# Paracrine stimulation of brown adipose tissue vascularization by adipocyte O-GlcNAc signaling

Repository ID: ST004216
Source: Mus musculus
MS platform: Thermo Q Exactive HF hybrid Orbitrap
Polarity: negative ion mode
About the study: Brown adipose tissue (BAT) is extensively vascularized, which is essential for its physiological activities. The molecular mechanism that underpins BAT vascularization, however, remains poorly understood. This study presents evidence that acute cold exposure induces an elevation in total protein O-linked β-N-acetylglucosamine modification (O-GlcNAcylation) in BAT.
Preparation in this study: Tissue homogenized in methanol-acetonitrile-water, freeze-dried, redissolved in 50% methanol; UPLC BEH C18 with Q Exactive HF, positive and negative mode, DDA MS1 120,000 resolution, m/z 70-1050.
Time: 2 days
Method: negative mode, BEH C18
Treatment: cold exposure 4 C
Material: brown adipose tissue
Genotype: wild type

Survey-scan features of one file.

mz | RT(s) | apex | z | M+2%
226.039 | 39 | 2.0e5 | - | -
259.940 | 40 | 3.2e5 | - | -
154.928 | 40 | 3.1e5 | - | -
251.995 | 40 | 3.1e5 | - | -
92.928 | 40 | 3.0e5 | - | -
298.069 | 40 | 2.5e5 | - | -
94.925 | 40 | 2.3e5 | - | -
131.035 | 40 | 2.2e5 | - | -
254.034 | 40 | 1.1e5 | - | -
406.937 | 40 | 1.1e5 | - | -
280.011 | 40 | 8.8e4 | - | -
272.004 | 40 | 6.0e4 | - | -
142.999 | 40 | 3.2e5 | - | -
247.063 | 40 | 3.1e5 | - | -
251.032 | 40 | 2.9e5 | - | -
164.039 | 40 | 2.5e5 | - | -
116.035 | 40 | 1.9e5 | - | -
275.032 | 40 | 1.5e5 | - | -
274.090 | 40 | 1.5e5 | - | -
257.076 | 40 | 1.5e5 | - | -
229.023 | 40 | 1.2e5 | - | -
143.035 | 40 | 1.1e5 | - | -
202.012 | 40 | 1.1e5 | - | -
176.000 | 40 | 7.6e4 | - | -
249.078 | 41 | 2.8e5 | - | -
426.022 | 41 | 2.6e5 | - | -
618.086 | 41 | 2.5e5 | - | -
293.032 | 41 | 2.3e5 | - | -
239.077 | 41 | 1.8e5 | - | -
510.009 | 41 | 1.8e5 | - | -
219.068 | 41 | 1.7e5 | - | -
404.998 | 41 | 1.7e5 | - | -
250.021 | 41 | 1.5e5 | - | -
531.991 | 41 | 1.4e5 | - | -
256.059 | 41 | 1.3e5 | - | -
231.098 | 41 | 8.8e4 | - | -
330.575 | 42 | 3.4e5 | - | -
266.037 | 42 | 3.1e5 | - | -
86.761 | 42 | 3.0e5 | - | -
266.088 | 42 | 2.9e5 | - | -
684.141 | 42 | 2.9e5 | - | -
235.008 | 42 | 2.8e5 | - | -
222.098 | 42 | 2.6e5 | - | -
209.067 | 42 | 2.6e5 | - | -
112.052 | 42 | 2.6e5 | - | -
220.082 | 42 | 2.5e5 | - | -
348.037 | 42 | 2.4e5 | - | -
228.085 | 42 | 2.3e5 | - | -
414.043 | 42 | 2.2e5 | - | -
504.996 | 42 | 2.1e5 | - | -
349.998 | 42 | 1.9e5 | - | -
334.024 | 42 | 1.9e5 | - | -
173.093 | 42 | 1.9e5 | - | -
149.046 | 42 | 1.8e5 | - | -
193.035 | 42 | 1.8e5 | - | -
99.009 | 42 | 1.8e5 | - | -
700.115 | 42 | 1.5e5 | - | -
142.051 | 42 | 1.4e5 | - | -
384.032 | 42 | 1.3e5 | - | -
214.070 | 42 | 1.3e5 | - | -
610.058 | 42 | 1.2e5 | - | -
400.006 | 42 | 1.1e5 | - | -
417.986 | 42 | 1.1e5 | - | -
433.960 | 42 | 9.5e4 | - | -
706.123 | 42 | 9.4e4 | - | -
263.068 | 42 | 7.7e4 | - | -
290.065 | 42 | 5.0e4 | - | -
117.075 | 42 | 3.3e5 | - | -
468.957 | 42 | 2.9e5 | - | -
289.067 | 42 | 2.7e5 | - | -
239.015 | 42 | 2.6e5 | - | -
213.038 | 42 | 2.3e5 | - | -
536.943 | 42 | 2.1e5 | - | -
172.986 | 42 | 1.6e5 | - | -
542.951 | 42 | 1.5e5 | - | -
192.998 | 42 | 1.2e5 | - | -
311.050 | 42 | 1.0e5 | - | -
307.002 | 42 | 9.7e4 | - | -
365.972 | 42 | 9.1e4 | - | -
136.028 | 42 | 8.3e4 | - | -
327.048 | 42 | 6.2e4 | - | -
337.987 | 42 | 4.6e4 | - | -
252.046 | 43 | 3.3e5 | - | -
238.931 | 43 | 2.6e5 | - | -
118.931 | 43 | 2.5e5 | - | -
254.905 | 43 | 2.2e5 | - | -
180.931 | 43 | 2.2e5 | - | -
351.035 | 43 | 2.0e5 | - | -
254.926 | 43 | 1.9e5 | - | -
193.991 | 43 | 1.5e5 | - | -
286.874 | 43 | 1.4e5 | - | -
92.025 | 43 | 1.4e5 | - | -
354.862 | 43 | 1.4e5 | - | -
292.987 | 43 | 1.3e5 | - | -
286.980 | 43 | 1.3e5 | - | -
395.957 | 43 | 1.3e5 | - | -
218.992 | 43 | 1.3e5 | - | -
320.034 | 43 | 1.1e5 | - | -
419.022 | 43 | 1.0e5 | - | -
306.919 | 43 | 1.0e5 | - | -
232.944 | 43 | 9.9e4 | - | -
403.048 | 43 | 9.0e4 | - | -
349.060 | 43 | 8.7e4 | - | -
422.849 | 43 | 8.3e4 | - | -
403.995 | 43 | 8.2e4 | - | -
268.020 | 43 | 7.9e4 | - | -
120.928 | 43 | 6.7e4 | - | -
354.841 | 43 | 6.4e4 | - | -
547.905 | 43 | 6.3e4 | - | -
327.010 | 43 | 6.2e4 | - | -
187.997 | 43 | 6.0e4 | - | -
324.890 | 43 | 5.6e4 | - | -
406.875 | 43 | 5.1e4 | - | -
219.013 | 43 | 3.1e5 | - | -
275.956 | 43 | 2.9e5 | - | -
411.931 | 43 | 2.8e5 | - | -
264.028 | 43 | 2.7e5 | - | -
359.917 | 43 | 2.4e5 | - | -
270.900 | 43 | 2.2e5 | - | -
427.905 | 43 | 2.1e5 | - | -
322.893 | 43 | 1.5e5 | - | -
271.006 | 43 | 1.4e5 | - | -
338.888 | 43 | 1.4e5 | - | -
270.879 | 43 | 1.3e5 | - | -
338.867 | 43 | 1.3e5 | - | -
254.026 | 43 | 1.0e5 | - | -
308.961 | 43 | 9.6e4 | - | -
563.880 | 43 | 9.4e4 | - | -
324.957 | 43 | 9.0e4 | - | -
406.854 | 43 | 8.6e4 | - | -
332.015 | 43 | 7.9e4 | - | -
256.903 | 43 | 7.8e4 | - | -
224.015 | 43 | 7.3e4 | - | -
487.009 | 43 | 7.0e4 | - | -
490.815 | 43 | 6.7e4 | - | -
240.973 | 43 | 6.2e4 | - | -
308.983 | 43 | 6.0e4 | - | -
272.877 | 43 | 5.5e4 | - | -
340.864 | 43 | 5.4e4 | - | -
558.803 | 43 | 5.2e4 | - | -
502.983 | 43 | 4.5e4 | - | -
246.995 | 43 | 4.1e4 | - | -
487.956 | 43 | 3.7e4 | - | -
224.999 | 44 | 2.3e5 | - | -
495.892 | 44 | 1.4e5 | - | -
479.918 | 44 | 1.2e5 | - | -
604.871 | 44 | 9.2e4 | - | -
443.879 | 44 | 9.0e4 | - | -
688.836 | 44 | 8.7e4 | - | -
511.865 | 44 | 8.6e4 | - | -
316.041 | 44 | 8.1e4 | - | -
579.854 | 44 | 7.6e4 | - | -
370.836 | 44 | 6.4e4 | - | -
663.816 | 44 | 5.2e4 | - | -
375.891 | 44 | 4.4e4 | - | -
287.001 | 44 | 3.5e4 | - | -
642.766 | 44 | 3.3e4 | - | -
490.836 | 44 | 3.3e4 | - | -
218.022 | 44 | 3.1e4 | - | -
536.883 | 44 | 2.3e5 | - | -
620.846 | 44 | 2.2e5 | - | -
704.809 | 44 | 1.7e5 | - | -
452.922 | 44 | 1.6e5 | - | -
284.018 | 44 | 1.6e5 | - | -
736.756 | 44 | 1.4e5 | - | -
804.745 | 44 | 1.1e5 | - | -
788.771 | 44 | 9.5e4 | - | -
520.909 | 44 | 7.4e4 | - | -
299.992 | 44 | 7.3e4 | - | -
381.008 | 44 | 7.1e4 | - | -
772.797 | 44 | 6.3e4 | - | -
448.995 | 44 | 6.2e4 | - | -
738.754 | 44 | 6.0e4 | - | -
409.014 | 44 | 5.9e4 | - | -
422.828 | 44 | 5.2e4 | - | -
806.743 | 44 | 5.1e4 | - | -
352.006 | 44 | 5.1e4 | - | -
595.828 | 44 | 4.7e4 | - | -
435.967 | 44 | 4.4e4 | - | -
872.733 | 44 | 4.3e4 | - | -
383.954 | 44 | 4.0e4 | - | -
506.810 | 44 | 3.3e4 | - | -
158.060 | 44 | 3.2e4 | - | -
229.059 | 45 | 3.2e5 | - | -
168.952 | 45 | 3.1e5 | - | -
668.768 | 45 | 2.5e5 | - | -
720.783 | 45 | 2.2e5 | - | -
600.780 | 45 | 2.1e5 | - | -
532.791 | 45 | 1.8e5 | - | -
298.880 | 45 | 1.5e5 | - | -
170.948 | 45 | 1.4e5 | - | -
684.743 | 45 | 1.0e5 | - | -
752.732 | 45 | 8.9e4 | - | -
670.766 | 45 | 8.5e4 | - | -
602.777 | 45 | 7.6e4 | - | -
820.718 | 45 | 7.2e4 | - | -
722.781 | 45 | 6.8e4 | - | -
102.960 | 45 | 6.8e4 | - | -
534.789 | 45 | 6.7e4 | - | -
238.023 | 45 | 6.3e4 | - | -
100.965 | 45 | 6.2e4 | - | -
214.919 | 45 | 6.2e4 | - | -
367.980 | 45 | 5.5e4 | - | -
888.706 | 45 | 4.7e4 | - | -
622.846 | 45 | 4.6e4 | - | -
341.027 | 45 | 4.2e4 | - | -
822.717 | 45 | 3.9e4 | - | -
768.706 | 45 | 3.7e4 | - | -
83.232 | 45 | 3.5e4 | - | -
544.988 | 45 | 3.0e4 | - | -
132.086 | 45 | 3.0e4 | - | -
192.034 | 45 | 2.8e4 | - | -
231.057 | 45 | 2.5e4 | - | -
380.843 | 45 | 2.1e5 | - | -
325.053 | 45 | 7.9e4 | - | -
393.040 | 45 | 6.4e4 | - | -
382.842 | 45 | 5.8e4 | - | -
754.730 | 45 | 5.0e4 | - | -
464.805 | 45 | 4.8e4 | - | -
336.875 | 45 | 4.2e4 | - | -
242.943 | 45 | 4.0e4 | - | -
70.228 | 45 | 3.2e4 | - | -
288.953 | 45 | 3.0e4 | - | -
472.849 | 45 | 2.7e4 | - | -
538.820 | 45 | 2.2e4 | - | -
232.005 | 46 | 2.4e5 | - | -
257.066 | 46 | 2.3e5 | - | -
309.079 | 46 | 9.4e4 | - | -
286.090 | 46 | 7.6e4 | - | -
236.939 | 46 | 6.3e4 | - | -
320.901 | 46 | 5.8e4 | - | -
616.755 | 46 | 5.5e4 | - | -
220.965 | 46 | 4.9e4 | - | -
302.064 | 46 | 4.5e4 | - | -
404.862 | 46 | 4.2e4 | - | -
477.002 | 46 | 3.9e4 | - | -
264.943 | 46 | 3.2e4 | - | -
686.742 | 46 | 3.2e4 | - | -
195.107 | 46 | 2.5e4 | - | -
204.022 | 46 | 2.3e4 | - | -
185.043 | 46 | 2.2e4 | - | -
323.028 | 47 | 2.4e4 | - | -
238.957 | 47 | 2.2e4 | - | -
252.913 | 47 | 3.4e4 | - | -
262.090 | 47 | 3.3e4 | - | -
492.975 | 47 | 2.3e4 | - | -
194.103 | 48 | 3.0e5 | - | -
290.172 | 48 | 2.5e4 | - | -
173.100 | 48 | 1.6e4 | - | -
174.956 | 48 | 2.3e5 | - | -
174.101 | 50 | 3.0e4 | - | -
346.073 | 50 | 2.3e4 | - | -
156.078 | 50 | 5.1e4 | - | -
333.164 | 51 | 1.4e4 | - | -
267.096 | 51 | 1.4e4 | - | -
103.040 | 52 | 2.7e5 | - | -
75.009 | 52 | 3.0e5 | - | -
117.056 | 52 | 1.4e5 | - | -
122.025 | 52 | 1.2e5 | - | -
245.114 | 52 | 1.0e5 | 1 | -
227.104 | 52 | 6.0e4 | 1 | -
131.013 | 52 | 1.8e4 | - | -
262.968 | 52 | 1.5e4 | - | -
228.085 | 52 | 1.4e4 | - | -
187.120 | 52 | 1.3e4 | - | -
260.057 | 53 | 4.3e4 | - | -
365.136 | 53 | 3.9e4 | - | -
306.117 | 53 | 3.3e4 | - | -
253.030 | 53 | 3.2e4 | - | -
341.100 | 53 | 2.7e4 | - | -
185.043 | 53 | 2.1e4 | - | -
274.177 | 53 | 1.9e4 | - | -
201.038 | 53 | 1.9e4 | - | -
197.963 | 53 | 1.6e4 | - | -
276.031 | 53 | 1.5e4 | - | -
233.021 | 54 | 2.8e4 | - | -
319.077 | 54 | 2.2e4 | - | -
328.107 | 54 | 2.1e4 | - | -
174.002 | 54 | 1.7e4 | - | -
239.077 | 54 | 1.4e4 | - | -
189.058 | 54 | 1.3e5 | 1 | -
217.089 | 54 | 5.5e4 | - | -
108.020 | 54 | 3.8e4 | - | -
188.061 | 54 | 2.5e4 | - | -
112.023 | 54 | 2.4e4 | - | -
239.115 | 54 | 1.9e4 | - | -
392.113 | 55 | 6.1e4 | - | -
333.094 | 55 | 5.4e4 | - | -
149.047 | 55 | 4.9e4 | - | -
105.019 | 55 | 4.7e4 | - | -
361.125 | 55 | 2.0e4 | - | -
150.018 | 55 | 1.4e4 | - | -
174.956 | 56 | 3.2e5 | - | -
173.009 | 56 | 2.1e5 | 1 | -
357.055 | 56 | 1.7e5 | 1 | -
142.999 | 56 | 2.6e4 | - | -
200.965 | 56 | 2.0e4 | - | -
265.019 | 56 | 1.5e5 | 1 | -
201.136 | 56 | 1.2e5 | 1 | -
187.109 | 56 | 2.2e4 | - | -
171.947 | 56 | 1.3e4 | - | -
181.070 | 57 | 1.9e5 | - | -
245.030 | 57 | 5.7e4 | - | -
244.166 | 57 | 4.1e4 | - | -
327.179 | 57 | 1.7e4 | - | -
313.188 | 57 | 1.3e4 | - | -
443.262 | 58 | 1.2e5 | 1 | -
253.130 | 58 | 5.3e4 | - | -
382.100 | 58 | 4.3e4 | - | -
332.096 | 58 | 3.3e4 | - | -
203.050 | 58 | 2.5e4 | - | -
133.051 | 58 | 2.1e4 | - | -
210.008 | 58 | 1.7e4 | - | -
346.056 | 58 | 2.3e5 | 1 | -
92.025 | 58 | 1.8e5 | 1 | -
248.114 | 58 | 1.6e4 | - | -
341.194 | 58 | 1.5e4 | - | -
108.020 | 59 | 2.0e5 | 1 | -
173.093 | 59 | 8.7e4 | - | -
288.083 | 59 | 5.0e4 | - | -
423.029 | 59 | 4.8e4 | - | -
171.008 | 59 | 3.2e4 | - | -
251.977 | 59 | 2.3e4 | - | -
147.067 | 59 | 2.0e4 | - | -
109.041 | 59 | 1.8e4 | - | -
199.025 | 59 | 1.6e4 | - | -
188.093 | 59 | 1.6e4 | - | -
187.025 | 59 | 1.4e4 | - | -
301.966 | 59 | 1.3e4 | - | -
174.956 | 60 | 3.0e5 | - | -
424.136 | 60 | 1.2e5 | 1 | -
115.004 | 60 | 7.2e4 | - | -
163.040 | 60 | 4.5e4 | - | -
325.020 | 60 | 4.2e4 | - | -
379.101 | 60 | 3.2e4 | - | -
131.072 | 60 | 3.1e4 | - | -
190.018 | 60 | 2.8e4 | - | -
185.009 | 60 | 2.5e4 | - | -
293.051 | 60 | 2.2e4 | - | -
204.088 | 60 | 2.2e4 | - | -
315.204 | 60 | 2.1e4 | - | -
244.130 | 60 | 2.1e4 | - | -
119.050 | 60 | 1.9e4 | - | -
220.009 | 60 | 1.9e4 | - | -
93.035 | 60 | 1.8e4 | - | -
205.065 | 60 | 1.7e4 | - | -
309.026 | 60 | 1.7e4 | - | -
422.048 | 60 | 1.6e4 | - | -
249.091 | 60 | 1.5e4 | - | -
272.172 | 60 | 1.4e4 | - | -
188.056 | 60 | 1.3e4 | - | -
82.954 | 60 | 1.3e4 | - | -
212.040 | 60 | 1.3e4 | - | -
210.044 | 60 | 3.0e5 | - | -
92.025 | 60 | 2.7e5 | 1 | -
154.999 | 60 | 2.5e5 | 1 | -
136.028 | 60 | 1.8e5 | 1 | -
283.068 | 60 | 1.6e5 | 1 | -
236.004 | 60 | 1.0e5 | 1 | -
217.119 | 60 | 8.2e4 | - | -
309.046 | 60 | 7.0e4 | - | -
219.081 | 60 | 3.0e4 | - | -
100.934 | 60 | 2.7e4 | - | -
99.009 | 60 | 2.4e4 | - | -
276.041 | 60 | 2.0e4 | - | -
181.064 | 60 | 1.9e4 | - | -
354.082 | 60 | 1.9e4 | - | -
140.010 | 60 | 1.9e4 | - | -
204.051 | 60 | 1.9e4 | - | -
383.114 | 60 | 1.7e4 | - | -
370.056 | 60 | 1.7e4 | - | -
134.599 | 60 | 1.7e4 | - | -
183.077 | 60 | 1.7e4 | - | -
399.096 | 60 | 1.6e4 | - | -
195.051 | 60 | 1.5e4 | - | -
338.087 | 60 | 1.5e4 | - | -
259.130 | 60 | 1.4e4 | - | -
276.054 | 60 | 1.4e4 | - | -
406.074 | 60 | 1.3e4 | - | -
108.020 | 61 | 2.3e5 | 1 | -
223.076 | 61 | 1.6e5 | 1 | -
395.095 | 61 | 9.1e4 | 1 | -
370.137 | 61 | 8.1e4 | 1 | -
303.059 | 61 | 7.0e4 | 1 | -
325.107 | 61 | 5.2e4 | - | -
150.515 | 61 | 3.7e4 | - | -
151.540 | 61 | 3.6e4 | - | -
362.078 | 61 | 1.8e4 | - | -
325.041 | 62 | 2.5e5 | 1 | -
341.015 | 62 | 1.7e5 | 1 | 7
214.022 | 62 | 1.3e5 | 1 | -
250.951 | 62 | 4.4e4 | - | -
375.109 | 62 | 2.5e4 | - | -
258.146 | 62 | 1.9e4 | - | -
144.067 | 62 | 9.0e4 | 1 | -
270.985 | 62 | 1.5e4 | - | -
94.030 | 64 | 2.1e4 | - | -
129.019 | 64 | 4.4e4 | - | -
205.035 | 64 | 4.3e4 | - | -
311.049 | 64 | 1.5e4 | - | -
